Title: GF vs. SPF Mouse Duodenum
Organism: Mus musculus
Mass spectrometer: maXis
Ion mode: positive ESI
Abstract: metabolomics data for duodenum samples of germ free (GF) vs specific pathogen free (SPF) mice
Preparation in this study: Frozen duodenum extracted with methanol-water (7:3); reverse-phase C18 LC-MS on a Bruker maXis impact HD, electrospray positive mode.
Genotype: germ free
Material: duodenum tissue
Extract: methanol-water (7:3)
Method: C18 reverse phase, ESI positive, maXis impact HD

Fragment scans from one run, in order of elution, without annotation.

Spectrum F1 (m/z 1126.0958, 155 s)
112.125 104
142.062 116
146.058 110
152.889 100
188.069 999
204.954 104
205.098 990
206.100 155
207.099 99
227.073 116
355.228 95
387.318 133
403.212 110
438.416 150
517.255 102
539.243 100
541.253 97
546.176 104
565.276 116
598.225 87
609.563 87
675.272 91
676.311 97
783.097 93
922.003 292
922.993 123
995.005 112
1083.783 91

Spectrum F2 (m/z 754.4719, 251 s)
84.982 90
86.098 87
155.081 100
197.135 140
211.141 149
227.174 285
228.177 122
243.263 92
284.126 176
299.180 128
302.136 123
314.160 88
397.210 108
410.430 89
415.219 999
415.266 125
416.221 348
417.211 109
424.736 107
433.693 96
505.712 103
510.289 122
514.306 109
526.338 118
528.300 207
570.246 103
662.299 94
754.464 155

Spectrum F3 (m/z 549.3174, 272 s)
86.095 999
88.038 361
110.073 411
111.096 427
120.080 599
129.102 621
159.091 827
172.156 361
175.121 372
189.007 394
189.103 411
192.144 383
203.100 366
210.198 455
245.092 377
253.184 366
281.203 433
335.139 516
366.138 389
373.190 433
374.681 427
437.298 389
453.677 405
460.248 439
478.266 477
481.215 394
524.237 394
534.219 405

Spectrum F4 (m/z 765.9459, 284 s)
181.939 26
319.238 36
337.251 87
338.256 31
408.109 28
429.760 26
434.210 25
434.322 27
460.728 28
462.164 30
462.266 999
463.271 262
464.276 241
465.273 42
466.292 25
480.276 682
481.281 270
482.287 78
483.278 32
484.289 29
498.287 711
499.289 333
500.286 48
501.288 35
502.307 26
516.296 418
517.304 141
518.292 43

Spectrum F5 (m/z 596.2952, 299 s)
55.968 232
116.068 168
127.088 237
129.101 316
130.165 161
199.066 184
224.030 171
270.123 178
283.187 194
384.250 161
411.195 171
432.093 168
521.279 201
536.227 171
554.254 235
555.260 171
564.266 191
565.386 173
574.235 280
576.264 171
576.309 161
577.251 222
578.267 199
578.282 168
579.273 232
594.278 915
594.368 224
596.288 999

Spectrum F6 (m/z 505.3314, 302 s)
93.068 101
119.088 105
126.037 76
129.101 92
132.006 98
144.121 76
148.086 75
183.142 108
189.106 78
190.080 85
197.080 87
197.133 72
215.141 140
284.939 74
328.153 85
339.202 102
342.229 75
344.236 79
347.241 76
364.247 82
375.244 76
396.219 74
407.078 98
415.707 76
427.330 74
435.111 74
455.263 75
505.335 999

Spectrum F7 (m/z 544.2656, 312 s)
84.083 101
95.088 114
110.075 198
120.079 99
129.100 180
169.097 183
170.109 106
171.068 141
172.114 98
175.145 103
186.173 94
201.158 94
219.118 89
225.156 94
227.180 109
247.126 106
253.187 109
255.111 114
293.219 94
295.204 103
337.252 153
444.129 92
487.347 118
490.367 91
506.333 146
538.727 99
542.248 314
544.270 999

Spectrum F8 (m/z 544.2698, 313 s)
81.070 140
129.070 116
131.087 120
145.101 159
163.110 166
169.095 123
184.135 133
196.935 127
199.150 150
209.150 114
211.147 116
251.181 153
253.194 249
256.217 135
265.200 114
287.205 157
309.219 118
321.165 148
366.195 120
375.298 110
382.327 120
394.315 116
409.186 127
413.300 123
423.123 129
483.035 116
542.255 189
544.268 999

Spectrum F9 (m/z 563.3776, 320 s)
102.054 133
120.079 209
127.054 117
130.113 174
133.107 141
147.117 121
148.040 127
150.076 117
186.173 158
209.084 117
211.113 123
213.157 119
251.145 201
279.220 125
284.138 158
286.259 139
309.177 149
318.935 125
379.158 127
389.218 121
397.188 131
435.243 180
468.889 117
506.293 121
515.730 135
560.249 129
561.270 182
563.378 999

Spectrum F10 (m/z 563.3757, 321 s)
84.041 101
88.025 99
110.076 112
117.997 105
126.137 103
130.093 140
130.999 114
139.085 112
151.979 114
157.139 134
181.062 138
201.122 159
241.076 105
271.063 114
273.185 101
283.712 110
289.095 110
342.086 108
342.189 136
350.140 103
351.138 106
352.159 101
364.182 123
407.331 101
526.307 108
529.444 138
561.261 116
563.375 999

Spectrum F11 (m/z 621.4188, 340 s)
110.069 126
149.016 100
175.069 87
177.095 89
186.084 100
187.143 91
223.034 79
224.116 72
246.011 86
246.994 94
263.142 79
298.148 91
329.183 72
337.137 69
366.283 73
378.879 69
399.744 73
410.958 69
423.680 76
462.245 69
477.007 70
556.980 90
566.336 83
572.222 98
587.308 100
588.928 79
600.368 89
621.422 999

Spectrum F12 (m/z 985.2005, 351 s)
85.873 137
147.074 163
214.238 186
215.139 999
216.135 103
229.084 124
286.178 120
373.205 111
374.204 107
399.164 101
429.250 124
441.377 118
465.211 122
480.086 124
502.342 143
514.272 111
585.296 111
611.310 105
731.306 107
741.382 143
745.414 109
839.478 103
855.420 113
876.479 107
888.413 98
922.009 111
933.497 133
963.081 98

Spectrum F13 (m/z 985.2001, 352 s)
215.139 999
216.144 213
229.159 108
235.113 121
243.142 157
247.063 153
286.182 99
343.020 168
354.191 129
376.399 108
385.220 101
390.207 112
400.169 142
402.211 103
431.704 146
433.155 146
494.252 127
510.375 99
538.290 114
573.625 108
587.313 103
695.349 116
784.351 136
857.910 142
881.464 114
884.276 112
903.968 101
908.989 116

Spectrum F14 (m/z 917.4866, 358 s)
97.989 644
160.043 683
203.137 749
228.194 565
229.144 736
295.163 999
302.119 736
317.201 605
327.167 526
453.241 539
471.151 657
521.678 683
525.772 592
533.219 539
547.297 526
565.225 539
706.961 526
719.330 736
740.965 539
826.089 670
831.165 513
833.137 762
845.375 539
849.987 592
852.052 565
877.974 683
882.380 710
885.447 526

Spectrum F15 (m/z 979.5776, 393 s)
104.050 52
216.062 70
337.274 115
338.275 103
339.282 64
361.274 320
362.280 57
441.243 70
445.106 51
457.230 58
460.283 120
478.294 838
479.296 189
484.284 141
500.280 112
501.276 59
502.291 999
503.299 367
504.299 103
508.268 52
520.345 98
521.356 80
526.285 58
542.326 58
543.403 55
544.355 89
567.324 52
590.324 70

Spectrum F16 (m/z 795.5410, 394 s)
104.105 277
146.987 163
184.070 295
186.132 150
199.035 163
213.148 161
215.143 203
241.162 148
245.077 155
258.101 169
263.139 148
280.148 163
479.195 192
484.245 253
485.235 177
503.354 177
504.188 177
520.339 825
521.190 211
521.340 327
542.317 271
543.324 493
544.363 166
602.942 177
607.554 155
617.181 150
634.541 174
795.543 999

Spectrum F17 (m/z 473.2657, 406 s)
120.985 44
127.039 55
156.079 63
172.135 60
193.027 61
195.002 62
242.290 59
272.160 73
275.123 55
290.930 46
311.825 64
313.271 108
313.322 42
314.277 46
314.333 57
332.691 55
370.327 58
397.272 42
415.218 96
431.192 42
431.308 56
433.233 999
434.234 133
440.768 57
449.221 47
452.285 54
467.198 48
470.306 49

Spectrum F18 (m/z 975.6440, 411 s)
101.068 28
104.107 61
184.096 35
185.071 34
243.130 35
243.151 40
246.164 30
339.290 34
356.226 33
416.663 40
479.340 29
493.542 26
494.766 29
495.849 42
496.177 32
496.339 999
497.343 288
497.411 33
498.345 46
498.407 58
518.321 190
519.818 40
522.367 36
576.228 27
669.449 34
738.354 30
764.487 29
801.423 29

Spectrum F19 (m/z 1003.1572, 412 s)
104.108 115
184.077 134
349.850 98
376.152 92
408.945 103
409.830 105
480.307 151
484.460 134
492.019 107
496.341 999
496.423 115
497.340 400
498.342 101
518.315 274
519.322 170
520.330 172
522.351 308
523.345 176
528.282 84
532.407 86
543.124 94
544.335 98
578.291 84
661.414 82
945.304 107
952.468 82
965.618 90
992.686 94

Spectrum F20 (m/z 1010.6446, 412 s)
104.106 396
256.959 184
370.189 153
455.262 143
480.299 143
488.309 211
496.239 218
496.339 819
497.337 317
498.350 150
510.359 143
518.320 999
519.322 406
520.321 153
522.353 290
531.279 157
535.337 167
544.349 174
569.348 184
575.317 181
576.194 184
586.311 177
600.747 160
631.205 157
762.992 174
777.900 208
861.460 164
991.692 167

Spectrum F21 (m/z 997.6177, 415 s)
184.070 186
333.387 113
338.880 137
377.715 135
408.005 124
422.318 117
438.285 124
448.391 155
471.211 142
480.308 470
481.305 193
481.343 135
496.336 321
497.335 173
498.362 109
502.286 186
505.175 117
518.183 135
518.242 137
518.322 999
518.396 117
519.325 241
519.813 202
520.221 129
520.338 224
522.354 895
523.355 357
691.690 111

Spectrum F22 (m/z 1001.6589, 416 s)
68.057 20
104.107 124
184.073 57
438.292 21
447.045 21
447.150 22
480.313 26
481.321 22
482.359 75
483.369 21
504.338 26
504.415 21
518.321 49
518.387 23
519.326 25
520.333 25
522.356 999
523.358 378
524.367 36
544.337 91
545.327 55

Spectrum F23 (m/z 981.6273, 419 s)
104.105 240
105.115 126
171.112 118
184.076 102
258.117 91
270.141 91
313.270 98
480.336 317
482.240 89
483.353 106
485.258 135
486.258 142
496.339 244
496.378 113
497.342 111
502.330 490
504.340 96
518.324 113
522.359 370
523.357 153
523.393 109
543.574 93
544.337 999
545.337 284
546.342 109
547.339 95
751.047 89
925.074 91

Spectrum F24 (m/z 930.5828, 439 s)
222.065 87
233.170 88
246.199 98
258.165 128
270.997 92
303.101 92
320.926 96
341.305 999
341.371 90
342.307 309
421.229 96
423.271 74
464.315 85
471.252 96
471.285 84
473.246 88
480.315 114
482.325 350
482.511 79
483.327 133
484.434 80
487.217 128
493.238 84
515.292 77
529.334 87
537.391 85
607.275 90
889.024 90

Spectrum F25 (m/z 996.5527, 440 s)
88.037 87
115.961 66
202.036 77
207.996 72
215.150 100
285.010 80
342.313 93
347.186 64
471.244 104
472.252 74
481.922 67
487.217 84
487.280 93
518.315 66
526.306 71
530.236 89
545.295 78
546.355 999
546.847 102
547.356 240
548.294 732
548.374 64
549.305 240
550.300 139
592.335 67
615.119 72
726.450 95
790.879 71

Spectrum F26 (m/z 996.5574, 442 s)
159.091 95
184.069 151
228.131 125
229.147 87
231.150 83
260.047 82
276.120 111
285.245 72
341.303 162
394.314 71
401.483 79
405.172 93
451.323 99
461.267 109
465.319 79
471.247 178
482.306 75
483.324 87
487.282 167
518.315 87
526.274 98
527.274 90
546.353 519
547.362 247
548.299 999
549.300 140
550.307 122
764.769 87

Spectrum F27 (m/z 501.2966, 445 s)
81.072 35
90.019 32
107.957 37
133.116 38
145.996 38
166.081 35
186.075 35
190.785 36
195.000 74
223.103 38
233.178 40
236.147 32
240.298 34
298.124 46
327.292 51
341.303 177
346.756 32
358.074 43
363.296 43
373.167 36
443.251 223
461.264 999
461.317 75
462.271 116
462.377 38
463.269 34
477.221 38
495.238 55

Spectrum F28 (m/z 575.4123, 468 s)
86.099 118
104.107 102
133.137 126
175.013 87
182.079 120
184.074 310
185.073 68
256.141 83
283.264 113
321.072 92
321.229 68
329.227 83
358.055 68
425.191 81
433.966 103
455.169 87
477.228 74
493.228 78
499.344 172
502.685 70
512.300 72
516.280 72
526.050 139
553.537 70
573.252 151
573.311 68
573.373 70
575.414 999

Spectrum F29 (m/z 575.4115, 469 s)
87.049 84
98.987 109
104.107 104
107.046 160
130.047 106
136.073 78
136.928 91
137.137 142
143.104 77
149.023 102
184.074 315
223.091 95
271.987 95
277.231 77
298.255 108
322.249 86
341.302 126
385.186 80
433.292 82
449.116 128
458.939 82
477.220 89
516.294 109
518.306 100
545.704 98
558.389 93
573.355 100
575.411 999

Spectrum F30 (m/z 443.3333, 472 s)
91.057 123
103.048 110
115.036 145
119.055 130
126.035 134
134.985 117
136.074 246
143.073 117
147.050 99
151.157 101
164.926 55
165.051 251
191.145 112
213.125 112
224.876 70
297.239 92
303.264 130
305.219 81
315.162 130
336.094 97
385.178 77
399.215 68
400.161 145
401.698 117
432.663 51
443.333 999

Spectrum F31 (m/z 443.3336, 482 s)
80.873 66
98.983 142
112.996 84
121.867 96
135.121 136
145.101 94
164.981 86
175.147 98
189.163 150
212.029 72
221.162 110
241.106 114
247.000 110
248.223 120
253.079 126
261.063 94
286.289 110
287.946 70
292.260 74
297.294 124
298.124 118
313.269 96
314.283 80
368.218 146
377.267 74
419.190 68
441.247 78
443.332 999

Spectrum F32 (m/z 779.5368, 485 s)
180.131 52
185.074 70
254.936 55
259.937 70
262.067 54
269.227 57
281.944 61
293.277 52
312.215 73
324.275 51
363.246 70
366.173 71
380.099 65
400.233 74
401.033 64
401.265 999
402.270 228
402.317 53
403.276 60
403.980 64
404.291 61
406.228 54
406.357 85
421.245 54
431.783 58
461.326 62
463.211 75
636.225 65

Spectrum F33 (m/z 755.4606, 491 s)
169.025 94
184.073 80
186.092 48
285.111 66
298.090 50
347.202 74
348.294 43
349.932 50
377.276 42
389.301 51
401.265 83
407.660 61
407.797 54
408.242 42
419.240 49
421.210 70
421.241 53
425.823 46
431.251 71
452.041 45
453.236 999
454.237 206
454.288 58
455.247 129
456.261 53
490.275 57
615.233 51
755.461 43

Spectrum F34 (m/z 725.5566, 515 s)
106.970 291
146.982 549
174.977 176
194.122 220
224.036 196
241.212 176
292.030 244
331.080 169
343.220 196
361.270 190
363.288 295
366.371 190
369.013 261
370.151 169
410.268 193
431.247 190
476.830 237
481.316 190
540.459 284
540.484 173
542.488 535
543.491 741
664.468 295
665.132 183
666.479 999
667.484 528
668.502 305
725.549 589

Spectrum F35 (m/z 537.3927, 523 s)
162.910 162
177.132 177
182.916 147
184.066 165
186.838 156
190.023 189
194.078 203
207.924 150
239.092 174
242.293 147
251.041 147
259.117 189
282.292 168
283.906 141
307.111 262
326.272 150
363.159 141
369.207 144
408.214 165
441.214 239
450.309 168
497.277 389
497.350 197
498.280 203
498.376 192
499.268 227
515.282 162
537.396 999

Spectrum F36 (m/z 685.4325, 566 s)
123.040 99
131.037 125
159.897 105
184.069 117
184.090 99
204.127 127
231.158 93
233.181 97
237.098 91
258.817 109
261.979 97
323.270 103
337.147 117
381.297 113
399.235 125
417.751 109
423.266 99
435.218 93
445.286 99
454.236 113
523.368 101
543.045 109
554.360 91
557.289 101
578.563 93
652.279 99
671.575 101
685.430 999

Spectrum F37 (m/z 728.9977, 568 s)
117.089 189
184.067 139
185.116 108
186.120 173
207.022 114
217.066 100
234.786 129
273.154 119
291.214 104
304.798 106
338.268 139
354.707 154
381.289 123
386.317 146
389.303 112
398.301 104
421.235 106
430.284 114
505.330 108
517.499 106
548.631 110
666.478 135
685.431 999
686.440 433
687.487 104
688.947 127
727.488 106
728.999 312

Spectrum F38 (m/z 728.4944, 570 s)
69.878 55
136.047 54
156.091 56
175.130 53
182.957 53
186.124 57
215.143 75
233.212 64
235.116 60
273.184 125
373.155 53
408.724 57
448.299 59
449.225 60
464.122 64
475.891 74
562.661 58
607.024 61
664.469 59
679.464 53
685.436 999
685.551 60
686.432 493
687.449 71
695.385 60
703.439 100
726.539 83
728.503 227

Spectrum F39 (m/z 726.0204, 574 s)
86.098 79
100.099 78
117.089 75
175.132 93
184.073 75
200.131 89
215.145 154
273.171 68
291.214 106
299.929 82
313.210 76
360.750 80
389.250 76
389.303 70
429.102 64
438.915 73
529.402 72
571.219 77
607.760 63
611.038 68
614.379 72
647.997 66
663.457 111
684.474 63
685.433 999
686.435 248
687.438 185
703.446 90

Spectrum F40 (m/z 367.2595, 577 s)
81.066 126
101.104 194
104.056 166
107.085 143
121.096 136
123.115 153
127.036 136
155.997 153
167.982 187
183.182 231
184.174 187
187.940 156
193.148 109
201.158 136
214.214 133
237.104 180
268.838 251
277.165 150
286.128 88
301.301 136
324.325 999
325.329 309
326.128 85
326.843 95
349.319 156

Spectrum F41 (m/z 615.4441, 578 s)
149.086 172
213.113 196
222.999 143
231.062 125
271.112 130
284.148 97
302.983 125
305.202 159
316.094 104
317.035 102
352.816 123
369.157 97
382.230 107
395.301 185
400.209 154
423.455 203
425.224 112
430.330 104
434.874 188
451.339 183
480.291 141
515.310 180
557.398 115
560.970 120
561.366 162
612.892 143
613.507 128
615.447 999

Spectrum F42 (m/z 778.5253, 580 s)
125.092 106
126.021 729
128.020 119
161.133 210
174.135 116
176.067 118
184.070 114
199.151 190
202.144 114
208.058 139
297.274 107
337.253 217
338.252 223
355.259 201
373.276 262
385.213 112
399.251 114
406.733 106
438.288 119
462.266 666
463.269 588
464.284 218
479.329 131
480.279 999
481.271 314
498.284 176
522.496 106
628.950 112

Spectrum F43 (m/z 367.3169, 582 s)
95.080 199
97.099 270
109.099 193
177.144 204
183.185 177
184.166 199
215.055 166
243.731 199
258.318 177
284.291 204
320.210 309
324.326 999
325.332 441
327.227 160
348.289 292
365.191 243
365.761 188
367.322 668

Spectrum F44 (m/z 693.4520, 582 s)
125.116 58
146.907 60
163.903 63
169.053 49
171.096 48
171.122 59
211.094 99
212.110 68
272.061 51
321.242 56
332.176 49
351.250 52
351.323 59
363.328 57
437.209 123
438.209 61
449.330 52
454.290 49
505.349 172
544.319 75
609.401 58
656.473 63
658.384 64
663.478 72
686.804 52
691.440 146
691.540 49
693.452 999

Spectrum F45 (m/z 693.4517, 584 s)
109.104 127
121.065 141
184.077 101
195.100 105
209.976 99
227.126 97
227.174 101
229.161 103
329.053 105
349.229 149
365.127 107
367.321 127
385.227 125
409.455 99
436.242 107
437.218 159
466.364 214
505.347 260
511.237 95
523.313 123
551.338 125
608.386 105
664.432 111
675.153 99
689.439 141
689.482 127
691.461 242
693.454 999

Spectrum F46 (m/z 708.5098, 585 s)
98.079 107
101.102 92
124.992 103
162.147 90
184.071 82
186.075 87
252.179 95
280.150 98
331.227 109
333.234 104
367.312 112
383.155 89
495.266 397
495.340 153
496.265 131
551.326 868
552.331 521
553.332 115
607.388 999
608.390 559
608.494 93
608.562 107
611.720 101
663.450 621
664.455 305
665.456 204
669.472 85
705.490 84

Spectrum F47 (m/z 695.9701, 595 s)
87.042 759
115.076 302
175.137 589
188.909 269
200.117 999
201.121 339
203.128 504
203.159 245
229.139 561
251.936 320
261.169 528
261.211 353
284.811 344
287.191 302
319.211 349
341.186 254
386.981 325
429.291 292
446.709 302
453.325 382
534.339 302
545.020 288
551.317 269
558.650 288
657.487 288
664.448 702
692.487 283
694.468 288

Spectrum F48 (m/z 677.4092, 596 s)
87.043 113
108.093 188
136.061 95
147.095 111
159.133 118
175.126 83
264.265 91
269.255 88
284.818 82
316.978 85
341.119 90
396.316 91
406.003 80
419.516 80
439.197 116
495.265 664
531.351 134
551.328 993
551.418 95
551.453 100
552.331 327
582.197 91
607.389 999
608.391 225
608.489 88
663.451 680
664.452 230
677.403 370

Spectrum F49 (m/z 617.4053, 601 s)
87.043 140
140.086 134
141.173 145
154.084 136
177.119 143
208.886 124
216.923 122
255.232 147
272.161 136
282.990 129
284.809 186
285.813 115
291.215 136
353.160 113
376.289 127
377.269 163
387.261 147
415.243 129
448.721 127
456.159 117
507.162 113
519.788 122
537.360 136
547.075 140
583.453 117
615.573 306
615.616 198
617.408 999

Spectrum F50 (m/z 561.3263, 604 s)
86.002 106
97.066 182
142.940 73
182.057 182
190.928 148
242.851 78
261.105 148
310.314 258
318.169 115
352.185 78
365.800 118
373.163 98
375.247 126
390.301 123
391.217 126
394.246 171
420.278 112
457.262 118
458.300 104
513.101 134
513.385 101
515.324 255
559.103 95
559.145 118
559.381 999
559.476 218
559.523 143
561.327 652

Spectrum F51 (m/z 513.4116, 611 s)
82.942 66
89.976 75
107.971 73
109.060 82
111.039 73
153.094 80
203.239 96
256.261 63
257.265 67
277.221 75
306.808 82
318.782 75
318.818 80
337.903 75
341.310 95
343.830 65
351.365 62
354.812 114
363.159 67
366.207 71
399.759 62
427.276 74
427.304 70
470.206 70
481.241 65
489.799 75
504.594 69
513.413 999
